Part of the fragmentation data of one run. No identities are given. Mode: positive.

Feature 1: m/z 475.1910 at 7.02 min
[
(197.1077, 999)
(213.1025, 530)
(243.1125, 295)
(270.0991, 234)
(56.0495, 196)
(173.0705, 168)
(241.0963, 146)
(233.0915, 134)
(314.1278, 124)
(225.1024, 110)
(415.1369, 86)
(413.1610, 85)
(475.1964, 74)
(458.1564, 70)
(156.0798, 48)
(185.1078, 41)
(159.0672, 41)
(215.1172, 38)
(374.1495, 34)
(198.1107, 31)
(287.1017, 29)
(201.0665, 27)
(69.0336, 27)
(367.1554, 26)
(74.0601, 25)
(332.1371, 24)
(189.0658, 23)
(239.1154, 20)
]

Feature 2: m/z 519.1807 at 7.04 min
[
(519.1862, 999)
(457.1871, 743)
(502.1837, 661)
(397.1651, 574)
(197.1069, 425)
(225.1020, 309)
(501.1754, 243)
(233.0920, 198)
(287.1020, 109)
(270.0979, 85)
(213.1029, 65)
(273.0882, 53)
(439.1766, 46)
(423.1450, 40)
(400.1341, 37)
(429.1911, 36)
(398.1708, 33)
(69.0340, 31)
(415.1777, 31)
(369.1689, 27)
(241.0959, 26)
(441.1543, 23)
(489.1898, 23)
(503.1856, 20)
(197.0652, 20)
(483.1560, 19)
(200.0897, 19)
(122.0592, 19)
]

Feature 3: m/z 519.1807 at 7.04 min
[
(197.1074, 999)
(213.1011, 350)
(270.0988, 321)
(233.0928, 277)
(397.1646, 180)
(225.1027, 153)
(241.0971, 95)
(197.0711, 84)
(287.1013, 83)
(502.1820, 76)
(423.1385, 54)
(200.0934, 48)
(369.1697, 44)
(173.0704, 43)
(273.0882, 39)
(257.1034, 38)
(411.1803, 31)
(374.1462, 30)
(243.0744, 28)
(358.1168, 27)
(457.1848, 27)
(252.0902, 25)
(269.0912, 24)
(395.1434, 23)
(185.1075, 20)
(398.1723, 20)
(198.1097, 19)
(130.0631, 19)
]

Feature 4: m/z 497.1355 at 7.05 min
[
(211.0475, 999)
(309.0831, 498)
(435.1436, 280)
(292.0803, 237)
(497.1410, 219)
(437.1223, 204)
(453.1524, 194)
(281.0510, 193)
(104.1059, 138)
(279.0842, 110)
(197.1078, 85)
(268.0439, 84)
(482.1132, 69)
(184.0748, 68)
(436.1460, 63)
(269.0478, 48)
(479.1299, 45)
(310.0848, 33)
(451.1365, 32)
(467.1457, 28)
(212.0514, 28)
(407.1479, 26)
(251.0817, 25)
(293.0840, 25)
(479.3267, 24)
(397.0976, 22)
(86.0963, 22)
(265.0897, 22)
]

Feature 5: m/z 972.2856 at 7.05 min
[
(498.1458, 999)
(497.1430, 982)
(972.2991, 350)
(496.1343, 73)
(499.1499, 36)
]

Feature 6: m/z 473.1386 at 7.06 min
[
(411.1454, 999)
(238.0982, 208)
(455.1335, 123)
(199.0500, 115)
(456.1431, 103)
(285.0877, 65)
(412.1514, 56)
(241.0955, 54)
(174.0545, 53)
(383.1492, 51)
(195.0923, 36)
(210.1018, 35)
(239.0978, 21)
(213.1013, 17)
(427.1362, 15)
(457.1496, 12)
(211.0867, 12)
(455.1828, 12)
(229.0986, 10)
]

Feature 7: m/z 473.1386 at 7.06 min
[
(238.0975, 999)
(411.1441, 761)
(199.0496, 586)
(174.0547, 503)
(195.0913, 466)
(257.0919, 329)
(456.1414, 278)
(412.1529, 230)
(383.1481, 202)
(210.1020, 201)
(213.1022, 164)
(369.1348, 159)
(285.0862, 108)
(211.0853, 92)
(341.1393, 91)
(397.1306, 61)
(200.0945, 59)
(169.0747, 52)
(183.0912, 49)
(201.0651, 48)
(455.1889, 45)
(413.1248, 41)
(199.0870, 41)
(185.1076, 40)
(189.0664, 39)
(196.0999, 38)
(132.0451, 37)
(171.0912, 36)
]

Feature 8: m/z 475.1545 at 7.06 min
[
(413.1611, 999)
(458.1590, 600)
(197.1075, 350)
(475.1614, 206)
(225.1021, 162)
(457.1508, 113)
(213.1024, 98)
(270.0998, 62)
(415.1397, 45)
(241.0966, 38)
(439.1400, 33)
(287.1024, 33)
(395.1493, 30)
(414.1632, 23)
(269.0922, 22)
(213.0656, 19)
(459.1610, 16)
(385.1649, 15)
]

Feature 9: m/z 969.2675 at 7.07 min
[
(495.1275, 999)
(496.1328, 135)
(451.1377, 104)
(433.1278, 29)
(413.1596, 28)
(477.1152, 16)
(475.1583, 13)
(434.1360, 11)
(497.1369, 10)
]

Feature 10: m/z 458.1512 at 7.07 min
[
(458.1577, 999)
(213.1020, 922)
(270.0996, 620)
(415.1397, 201)
(414.1645, 133)
(440.1704, 35)
(200.0906, 32)
(189.0651, 29)
(226.1059, 21)
(214.0727, 20)
(198.1104, 20)
(413.1530, 20)
(387.1465, 15)
(242.1061, 13)
(422.3425, 12)
(197.1083, 12)
(214.1030, 12)
(225.1036, 11)
(225.7783, 10)
(272.0081, 9)
]

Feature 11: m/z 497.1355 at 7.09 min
[
(211.0476, 999)
(309.0844, 447)
(437.1220, 318)
(435.1431, 300)
(292.0817, 254)
(281.0526, 204)
(497.1428, 179)
(453.1509, 166)
(268.0469, 108)
(436.1416, 85)
(482.1151, 85)
(184.0746, 66)
(197.1068, 65)
(479.1300, 56)
(265.0974, 50)
(352.1064, 47)
(480.1364, 45)
(307.1051, 34)
(293.0774, 33)
(279.0884, 31)
(413.1572, 30)
(397.0975, 28)
(438.1204, 24)
(223.0447, 22)
(186.2213, 21)
(465.1319, 21)
(420.1233, 19)
(368.0933, 19)
]

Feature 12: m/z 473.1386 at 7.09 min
[
(411.1454, 999)
(473.1447, 353)
(238.0982, 233)
(455.1341, 180)
(456.1441, 155)
(199.0494, 131)
(455.1849, 80)
(285.0863, 76)
(412.1483, 71)
(174.0539, 53)
(383.1519, 43)
(241.0986, 41)
(257.0900, 35)
(213.1022, 31)
(369.1357, 24)
(210.1022, 17)
(195.0917, 17)
(69.0321, 16)
(427.1382, 13)
(183.0912, 12)
(211.0894, 10)
(173.0704, 10)
]

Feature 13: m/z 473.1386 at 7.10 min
[
(238.0970, 999)
(199.0499, 672)
(411.1443, 671)
(195.0912, 525)
(174.0544, 519)
(456.1424, 403)
(210.1015, 343)
(213.1027, 251)
(257.0906, 250)
(412.1527, 225)
(455.1873, 221)
(383.1496, 192)
(183.0918, 147)
(369.1333, 146)
(239.1002, 109)
(285.0874, 89)
(211.0853, 84)
(132.0419, 81)
(355.1540, 62)
(397.1289, 58)
(413.1243, 53)
(200.0941, 53)
(319.1925, 49)
(200.0564, 44)
(196.0978, 44)
(172.0993, 43)
(341.1389, 40)
(56.0493, 38)
]

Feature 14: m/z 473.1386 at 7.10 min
[
(195.0909, 999)
(183.0915, 534)
(196.0997, 414)
(210.1019, 292)
(185.1073, 249)
(132.0442, 224)
(130.0284, 200)
(174.0548, 198)
(146.0599, 188)
(341.1400, 176)
(211.0860, 165)
(170.0604, 162)
(169.0759, 160)
(173.0713, 118)
(213.1018, 117)
(144.0802, 108)
(136.9317, 106)
(154.0640, 102)
(199.0493, 98)
(171.0545, 88)
(199.0869, 88)
(357.0980, 73)
(240.0883, 71)
(181.0766, 67)
(172.0992, 64)
(319.1953, 63)
(130.0637, 62)
(200.0576, 58)
]

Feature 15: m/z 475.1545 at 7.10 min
[
(413.1615, 999)
(458.1587, 681)
(197.1077, 374)
(475.1604, 258)
(225.1023, 173)
(457.1501, 142)
(213.1023, 99)
(270.0993, 78)
(415.1400, 47)
(241.0966, 39)
(287.1030, 38)
(439.1398, 38)
(395.1508, 38)
(414.1634, 36)
(269.0926, 29)
(213.0652, 22)
(229.0597, 17)
(459.1599, 14)
(367.1549, 12)
(189.0657, 11)
(385.1651, 10)
]

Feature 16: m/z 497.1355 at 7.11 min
[
(211.0479, 999)
(309.0828, 489)
(435.1410, 360)
(497.1393, 274)
(453.1510, 265)
(437.1207, 246)
(292.0822, 221)
(281.0553, 154)
(197.1078, 117)
(268.0452, 104)
(479.1302, 93)
(482.1147, 63)
(279.0839, 62)
(224.0543, 53)
(436.1435, 53)
(184.0722, 52)
(467.1432, 49)
(421.1351, 46)
(223.0468, 46)
(352.1043, 45)
(169.0381, 34)
(354.0832, 34)
(409.1229, 34)
(339.1525, 32)
(238.0730, 31)
(478.1096, 28)
(353.1117, 28)
(480.1360, 27)
]

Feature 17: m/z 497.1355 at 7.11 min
[
(56.0494, 999)
(197.1083, 819)
(156.0789, 696)
(142.0785, 650)
(104.1047, 594)
(129.0682, 554)
(184.0731, 549)
(211.0447, 462)
(98.9854, 365)
(153.0217, 341)
(196.0717, 337)
(186.2240, 334)
(199.0444, 317)
(198.0445, 304)
(281.0477, 294)
(72.0791, 288)
(199.0834, 280)
(112.1097, 280)
(354.1069, 269)
(202.0495, 242)
(143.0734, 231)
(481.1064, 213)
(126.0078, 186)
(309.0826, 186)
(223.0495, 182)
(268.0459, 151)
(233.1391, 136)
(196.1002, 120)
]

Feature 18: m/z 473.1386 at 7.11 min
[
(411.1446, 999)
(473.1448, 357)
(238.0969, 209)
(456.1406, 167)
(455.1343, 141)
(199.0500, 133)
(285.0859, 60)
(455.1847, 57)
(412.1485, 54)
(195.0906, 48)
(383.1476, 38)
(241.0979, 36)
(174.0544, 31)
(227.1187, 27)
(257.0925, 24)
(285.1241, 24)
(210.1020, 18)
(211.0880, 16)
(383.1812, 15)
(186.2206, 12)
(385.1714, 12)
(201.0634, 11)
(239.0991, 11)
(369.1285, 10)
]

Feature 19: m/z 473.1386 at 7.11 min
[
(238.0972, 999)
(411.1438, 932)
(174.0546, 656)
(195.0909, 571)
(199.0498, 531)
(257.0918, 373)
(455.1843, 343)
(213.1024, 278)
(210.1027, 252)
(227.1180, 250)
(412.1532, 218)
(456.1427, 192)
(285.1230, 192)
(383.1508, 191)
(257.1278, 186)
(211.0845, 151)
(369.1342, 131)
(411.1784, 99)
(413.1244, 96)
(355.1540, 88)
(196.0992, 83)
(285.0858, 82)
(383.1888, 79)
(341.1404, 76)
(183.0929, 68)
(56.0494, 65)
(199.0865, 65)
(200.0948, 63)
]

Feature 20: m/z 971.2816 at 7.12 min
[
(497.1432, 999)
(971.2953, 144)
(496.1329, 125)
(495.1262, 55)
(498.1465, 39)
]

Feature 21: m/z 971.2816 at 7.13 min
[
(497.1432, 999)
(211.0477, 442)
(435.1417, 381)
(309.0833, 371)
(292.0799, 191)
(479.1300, 174)
(451.1359, 172)
(453.1476, 165)
(281.0508, 158)
(437.1194, 152)
(452.1422, 128)
(496.1351, 92)
(498.1447, 91)
(433.1238, 81)
(268.0459, 78)
(480.1343, 63)
(424.1476, 54)
(279.0864, 52)
(434.1251, 51)
(481.1102, 50)
(265.0950, 44)
(467.1426, 35)
(423.1526, 33)
(482.1077, 33)
(495.1298, 29)
(496.2952, 28)
(212.0544, 23)
(455.1825, 22)
]

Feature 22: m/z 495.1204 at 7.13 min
[
(495.1266, 999)
(451.1361, 804)
(433.1266, 150)
(211.0467, 134)
(478.1212, 98)
(434.1318, 86)
(477.1165, 65)
(263.0756, 56)
(307.0699, 34)
(367.0905, 33)
(413.1605, 28)
(452.1371, 25)
(235.0428, 24)
(477.1436, 22)
(423.1450, 21)
(213.0980, 20)
(410.1051, 17)
(241.0630, 17)
(370.0530, 16)
(311.0319, 16)
(479.1147, 15)
(169.0382, 14)
(223.0499, 14)
(113.0963, 13)
(200.0941, 13)
(394.0798, 13)
(212.0499, 12)
(451.4021, 12)
]

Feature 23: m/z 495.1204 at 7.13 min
[
(451.1385, 999)
(434.1361, 543)
(211.0465, 420)
(367.0925, 368)
(433.1238, 261)
(213.1031, 213)
(241.0960, 200)
(263.0781, 145)
(423.1451, 111)
(185.1055, 106)
(481.1122, 102)
(478.1240, 100)
(413.1557, 86)
(363.0837, 83)
(324.0738, 79)
(419.1097, 77)
(198.1097, 63)
(452.1321, 56)
(268.0403, 53)
(369.0763, 52)
(171.0546, 51)
(366.0883, 51)
(477.1193, 49)
(251.0774, 49)
(391.1100, 48)
(190.0450, 42)
(241.0256, 38)
(409.1227, 33)
]

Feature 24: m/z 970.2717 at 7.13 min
[
(496.1324, 999)
(495.1280, 762)
(497.1419, 349)
(970.2789, 116)
(498.1392, 22)
(451.1364, 17)
(452.1492, 16)
(495.2888, 14)
(476.1612, 13)
(475.1655, 13)
(413.1524, 12)
(495.9949, 10)
(496.5857, 10)
]

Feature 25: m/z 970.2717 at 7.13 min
[
(496.1324, 999)
(495.1268, 657)
(497.1424, 377)
(451.1385, 61)
(452.1342, 34)
(498.1430, 27)
(434.1363, 22)
(263.0785, 21)
(433.1283, 20)
(211.0446, 19)
(481.1140, 18)
(480.1301, 18)
(495.2867, 16)
(307.0621, 13)
(497.0732, 11)
(496.5965, 10)
]

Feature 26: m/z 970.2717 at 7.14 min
[
(451.1380, 999)
(452.1400, 800)
(496.1338, 751)
(211.0474, 439)
(434.1296, 323)
(433.1257, 273)
(495.1294, 265)
(481.1114, 258)
(435.1390, 237)
(497.1438, 191)
(479.1285, 187)
(309.0877, 184)
(453.1443, 152)
(241.0963, 137)
(478.1158, 130)
(212.0530, 128)
(424.1421, 116)
(281.0562, 80)
(480.1365, 78)
(423.1447, 64)
(235.0852, 54)
(279.0838, 50)
(409.1235, 49)
(419.1128, 48)
(495.2947, 45)
(292.0804, 44)
(261.1209, 44)
(363.0845, 42)
]

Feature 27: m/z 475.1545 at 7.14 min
[
(413.1607, 999)
(458.1580, 590)
(197.1073, 317)
(475.1602, 287)
(225.1021, 154)
(457.1504, 109)
(213.1022, 87)
(270.0994, 60)
(241.0969, 50)
(395.1503, 47)
(415.1408, 46)
(287.1018, 35)
(439.1400, 31)
(414.1626, 28)
(213.0665, 28)
(459.1592, 23)
(269.0915, 23)
(385.1650, 19)
(229.0616, 16)
(189.0655, 11)
]

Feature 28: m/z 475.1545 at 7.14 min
[
(197.1077, 999)
(213.1021, 514)
(270.0994, 204)
(225.1022, 126)
(241.0969, 113)
(413.1598, 97)
(458.1573, 74)
(415.1384, 70)
(156.0805, 37)
(287.1024, 32)
(367.1558, 23)
(189.0650, 23)
(200.0942, 20)
(439.1403, 20)
(213.0656, 19)
(185.1078, 18)
(395.1493, 15)
(183.0912, 14)
(385.1642, 13)
(56.0494, 10)
]

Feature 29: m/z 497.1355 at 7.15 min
[
(497.1414, 999)
(435.1400, 188)
(211.0481, 152)
(479.1320, 69)
(309.0828, 55)
(453.1449, 37)
(480.1383, 33)
(281.0557, 29)
(437.1181, 25)
(292.0771, 18)
(186.2231, 17)
(197.1078, 13)
(265.0943, 11)
(467.1398, 7)
(417.1234, 7)
(443.1330, 6)
(393.1259, 6)
(475.2033, 5)
(283.9254, 5)
]

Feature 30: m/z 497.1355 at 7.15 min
[
(211.0474, 999)
(292.0815, 575)
(437.1177, 476)
(309.0856, 381)
(497.1424, 377)
(453.1515, 297)
(281.0522, 293)
(435.1391, 257)
(197.1089, 156)
(279.0868, 137)
(482.1125, 136)
(268.0405, 116)
(237.0614, 115)
(184.0734, 103)
(411.1382, 91)
(223.0496, 90)
(196.0615, 85)
(436.1497, 82)
(186.2191, 80)
(456.2221, 74)
(182.1621, 74)
(265.0943, 66)
(368.0982, 63)
(212.0488, 58)
(239.0761, 54)
(480.1425, 54)
(60.0808, 49)
(169.0380, 46)
]

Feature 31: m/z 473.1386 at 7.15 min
[
(411.1440, 999)
(473.1440, 581)
(238.0976, 291)
(455.1351, 230)
(456.1410, 201)
(199.0493, 148)
(455.1856, 126)
(174.0547, 119)
(285.0865, 100)
(285.1209, 80)
(213.1015, 56)
(412.1480, 52)
(210.0995, 51)
(227.1165, 50)
(241.0960, 48)
(383.1499, 45)
(211.0846, 33)
(257.0917, 33)
(196.1002, 25)
(229.0587, 24)
(195.0932, 22)
(383.1909, 22)
(190.0450, 19)
(58.0648, 19)
(457.1454, 15)
(427.1370, 13)
(456.4511, 13)
(412.1825, 13)
]

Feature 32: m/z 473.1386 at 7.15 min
[
(238.0974, 999)
(411.1443, 905)
(174.0545, 668)
(199.0496, 652)
(195.0904, 616)
(455.1857, 474)
(285.1225, 406)
(412.1505, 304)
(257.0915, 300)
(456.1422, 291)
(383.1487, 265)
(227.1179, 245)
(213.1021, 227)
(210.1009, 214)
(211.0855, 207)
(257.1286, 187)
(383.1873, 128)
(411.1849, 123)
(241.0622, 123)
(369.1319, 118)
(285.0853, 109)
(183.0914, 105)
(213.0636, 102)
(72.0821, 100)
(200.0947, 92)
(319.1946, 85)
(223.0825, 60)
(212.0949, 59)
]

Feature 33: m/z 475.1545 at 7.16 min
[
(413.1606, 999)
(458.1586, 549)
(197.1067, 368)
(475.1606, 285)
(225.1017, 164)
(457.1504, 142)
(213.1019, 104)
(270.0993, 56)
(395.1515, 56)
(287.1033, 43)
(414.1634, 42)
(415.1401, 32)
(241.0973, 31)
(439.1369, 31)
(459.1594, 27)
(213.0644, 24)
(385.1661, 20)
(445.1586, 18)
(229.0611, 17)
(186.2215, 13)
(269.0920, 12)
(371.1440, 12)
]

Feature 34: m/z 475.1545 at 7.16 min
[
(197.1077, 999)
(213.1024, 484)
(270.0995, 186)
(225.1016, 148)
(241.0961, 108)
(458.1588, 86)
(415.1391, 78)
(413.1599, 77)
(189.0648, 43)
(156.0806, 37)
(213.0639, 31)
(367.1547, 30)
(287.1022, 30)
(185.1065, 28)
(56.0491, 26)
(395.1509, 26)
(385.1654, 19)
(439.1373, 19)
(229.0618, 15)
(186.2223, 14)
(200.0957, 13)
(198.1115, 12)
(158.0601, 12)
(383.1152, 12)
(356.0989, 11)
(241.0589, 10)
]

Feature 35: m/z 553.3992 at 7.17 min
[
(239.1626, 999)
(553.4057, 825)
(337.2345, 750)
(491.4065, 130)
(221.1378, 102)
(493.3809, 99)
(55.0524, 85)
(111.0038, 71)
(299.1680, 65)
(195.0766, 64)
(275.2353, 59)
(185.1061, 43)
(535.3953, 39)
(338.2357, 32)
(475.3559, 31)
(163.1099, 27)
(319.2198, 24)
(340.1357, 24)
(293.2488, 23)
(492.4198, 21)
(136.1195, 18)
(209.1256, 16)
(337.3508, 15)
(238.0725, 15)
(68.0591, 15)
(175.1129, 14)
]

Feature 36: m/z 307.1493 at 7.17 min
[
(289.1434, 999)
(271.1330, 191)
(175.0384, 111)
(187.0389, 55)
(201.0547, 42)
(189.0555, 24)
(261.1476, 18)
(55.0543, 17)
(290.1459, 15)
(215.0699, 15)
(193.1547, 12)
(43.0537, 12)
(193.0486, 11)
(93.0691, 11)
]

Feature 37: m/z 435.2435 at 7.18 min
[
(337.2719, 999)
(263.2363, 979)
(417.2404, 392)
(155.0102, 380)
(245.2258, 183)
(173.0203, 122)
(151.1467, 70)
(187.2249, 51)
(179.1792, 41)
(95.0847, 38)
(81.0697, 32)
(338.2758, 26)
(235.2416, 26)
(264.2345, 24)
(307.1333, 24)
(135.1173, 24)
(156.0159, 23)
(418.2466, 23)
(111.0783, 22)
(137.1335, 19)
(155.1408, 19)
(426.6857, 19)
(165.1607, 19)
(85.0994, 18)
(291.0930, 18)
(186.2237, 17)
(166.1680, 15)
(175.1449, 15)
]

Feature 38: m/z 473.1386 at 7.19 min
[
(411.1460, 999)
(473.1421, 398)
(238.0953, 297)
(455.1366, 257)
(455.1858, 243)
(383.1480, 127)
(199.0514, 106)
(174.0546, 101)
(456.1405, 97)
(241.0953, 79)
(229.0607, 78)
(412.1472, 76)
(195.0907, 67)
(383.1826, 59)
(285.1253, 50)
(213.1018, 43)
(369.1293, 41)
(246.1115, 36)
(285.0912, 35)
(186.2192, 31)
(227.1146, 27)
(470.7384, 27)
(412.0214, 21)
(427.1414, 21)
(244.1697, 20)
(374.6785, 19)
(453.1342, 19)
(411.5024, 17)
]

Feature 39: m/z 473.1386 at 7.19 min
[
(455.1851, 999)
(238.0980, 491)
(411.1433, 325)
(227.1186, 283)
(210.1012, 236)
(174.0534, 203)
(285.1236, 196)
(199.0502, 189)
(383.1503, 184)
(319.1955, 183)
(456.1404, 175)
(183.0911, 151)
(257.0926, 147)
(412.1532, 135)
(213.1026, 113)
(285.0870, 108)
(369.1331, 100)
(201.0874, 95)
(186.2198, 87)
(261.1591, 73)
(257.1282, 72)
(243.1762, 72)
(411.1843, 71)
(383.1847, 62)
(397.1315, 61)
(199.1224, 57)
(201.0679, 57)
(239.1027, 56)
]

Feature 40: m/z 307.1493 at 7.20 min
[
(289.1430, 999)
(175.0393, 136)
(271.1326, 120)
(187.0383, 39)
(189.0528, 23)
(173.0252, 19)
(201.0540, 17)
(290.1488, 14)
(163.0365, 12)
]

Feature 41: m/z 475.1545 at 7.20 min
[
(413.1603, 999)
(458.1569, 553)
(197.1066, 367)
(475.1605, 211)
(225.1033, 156)
(213.1014, 122)
(457.1483, 100)
(439.1367, 58)
(415.1421, 50)
(270.0989, 34)
(241.0937, 33)
(457.2001, 30)
(385.1646, 30)
(395.1531, 26)
(414.1646, 25)
(445.1704, 25)
(269.0922, 25)
(213.0676, 23)
(243.1118, 21)
(189.0686, 19)
(287.0979, 18)
(229.0591, 16)
(440.1477, 16)
(158.0603, 15)
(186.2199, 15)
(429.1598, 14)
(255.1283, 13)
(407.1325, 13)
]

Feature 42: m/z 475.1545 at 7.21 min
[
(197.1075, 999)
(213.1020, 484)
(270.0979, 214)
(225.1018, 121)
(413.1566, 104)
(287.1034, 92)
(241.0970, 78)
(458.1549, 72)
(415.1383, 70)
(156.0781, 41)
(367.1529, 41)
(111.1164, 40)
(200.0945, 35)
(186.2200, 29)
(189.0667, 29)
(439.1399, 27)
(229.0968, 26)
(233.0861, 25)
(171.0572, 22)
(201.0681, 22)
(211.1091, 22)
(185.1090, 20)
(213.0659, 20)
(395.1452, 19)
(457.1976, 18)
(385.1631, 17)
(69.0338, 17)
(459.1544, 17)
]

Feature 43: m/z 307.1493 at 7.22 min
[
(289.1437, 999)
(175.0390, 158)
(271.1326, 138)
(187.0395, 59)
(201.0542, 42)
(189.0538, 24)
(261.1479, 24)
(290.1505, 14)
(259.1352, 11)
(175.1479, 11)
]

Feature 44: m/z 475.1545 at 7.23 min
[
(413.1605, 999)
(458.1561, 576)
(197.1063, 359)
(457.1496, 278)
(415.1358, 254)
(225.1031, 209)
(241.0952, 169)
(287.1026, 162)
(475.1610, 128)
(186.2241, 114)
(213.1006, 112)
(395.1476, 87)
(269.0949, 82)
(211.0871, 74)
(457.1977, 72)
(199.0535, 64)
(445.1583, 62)
(242.1050, 61)
(439.1468, 60)
(367.1464, 56)
(374.1519, 49)
(270.0992, 49)
(129.0685, 41)
(459.1585, 40)
(213.0675, 40)
(331.0603, 38)
(414.1714, 36)
(273.0539, 26)
]

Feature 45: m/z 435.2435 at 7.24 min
[
(337.2727, 999)
(263.2362, 942)
(155.0098, 556)
(417.2379, 541)
(245.2257, 295)
(173.0199, 125)
(109.1001, 86)
(98.9835, 76)
(187.2250, 51)
(151.1463, 49)
(141.1246, 47)
(107.0865, 44)
(186.2191, 43)
(435.2494, 42)
(121.0644, 36)
(83.0848, 32)
(121.1022, 31)
(201.1263, 30)
(234.1109, 25)
(377.1941, 25)
(135.1174, 23)
(221.0586, 22)
(301.2552, 21)
(335.6985, 19)
(191.0832, 17)
(417.7451, 15)
(338.2370, 14)
(137.1336, 14)
]

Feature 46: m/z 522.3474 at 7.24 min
[
(184.0729, 999)
(104.1064, 954)
(522.3536, 700)
(504.3445, 208)
(283.1631, 55)
(337.2733, 52)
(360.1199, 42)
(273.0939, 38)
(166.0630, 33)
(460.2028, 30)
(71.0732, 27)
(185.0795, 22)
(463.1287, 22)
(234.0898, 21)
(199.0344, 18)
(217.1894, 14)
(104.9208, 14)
(430.1985, 14)
(504.5830, 11)
]

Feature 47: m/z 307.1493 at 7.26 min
[
(289.1432, 999)
(271.1330, 164)
(175.0397, 145)
(187.0376, 40)
(290.1473, 25)
(189.0551, 25)
(261.1475, 22)
(215.0701, 22)
(55.0544, 19)
(191.0338, 13)
(307.1520, 13)
(203.0684, 12)
(272.1409, 11)
(97.1010, 10)
]

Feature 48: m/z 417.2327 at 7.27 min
[
(263.2353, 999)
(149.1339, 189)
(155.0104, 161)
(141.1287, 97)
(189.1642, 81)
(335.1985, 65)
(307.1553, 62)
(175.1454, 45)
(205.1865, 38)
]

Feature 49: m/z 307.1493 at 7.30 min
[
(289.1434, 999)
(271.1333, 126)
(175.0384, 101)
(187.0375, 70)
(191.0326, 43)
(55.0528, 26)
(189.0530, 19)
(163.0397, 14)
(261.1464, 14)
(290.1448, 14)
(107.0844, 13)
(221.1544, 11)
(229.0825, 11)
]

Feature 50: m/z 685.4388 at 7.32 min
[
(685.4478, 999)
(639.4429, 583)
(441.2807, 341)
(267.1572, 73)
(640.4473, 61)
(215.0523, 48)
(295.2234, 31)
(423.2740, 22)
(277.2163, 20)
(581.3994, 18)
(639.7026, 15)
(441.8033, 15)
(681.5917, 12)
(535.3958, 12)
(441.9486, 12)
(180.0782, 9)
(639.6326, 9)
(475.3757, 8)
(307.8083, 7)
(442.2966, 7)
(635.6861, 7)
(295.0572, 7)
(639.1570, 7)
(581.8914, 6)
]

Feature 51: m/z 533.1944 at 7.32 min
[
(471.2027, 999)
(516.1996, 998)
(197.1063, 480)
(397.1643, 442)
(515.1908, 403)
(247.1074, 244)
(287.1029, 150)
(211.1243, 136)
(269.0883, 108)
(233.0878, 106)
(225.1024, 104)
(441.1498, 76)
(503.2031, 68)
(443.2066, 65)
(411.1760, 62)
(284.1181, 59)
(517.1944, 56)
(241.0966, 49)
(239.1184, 47)
(270.1001, 45)
(472.2077, 42)
(446.1364, 41)
(185.1079, 41)
(186.0779, 35)
(437.1662, 33)
(183.0915, 33)
(56.0494, 30)
(398.1720, 30)
]

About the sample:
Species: Penicillium atrosanguineum
Instrument: 6545 Q-TOF LC/MS
Preparation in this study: Fungal culture extracts analysed by LC-MS on an Agilent 6545 Q-TOF.
Study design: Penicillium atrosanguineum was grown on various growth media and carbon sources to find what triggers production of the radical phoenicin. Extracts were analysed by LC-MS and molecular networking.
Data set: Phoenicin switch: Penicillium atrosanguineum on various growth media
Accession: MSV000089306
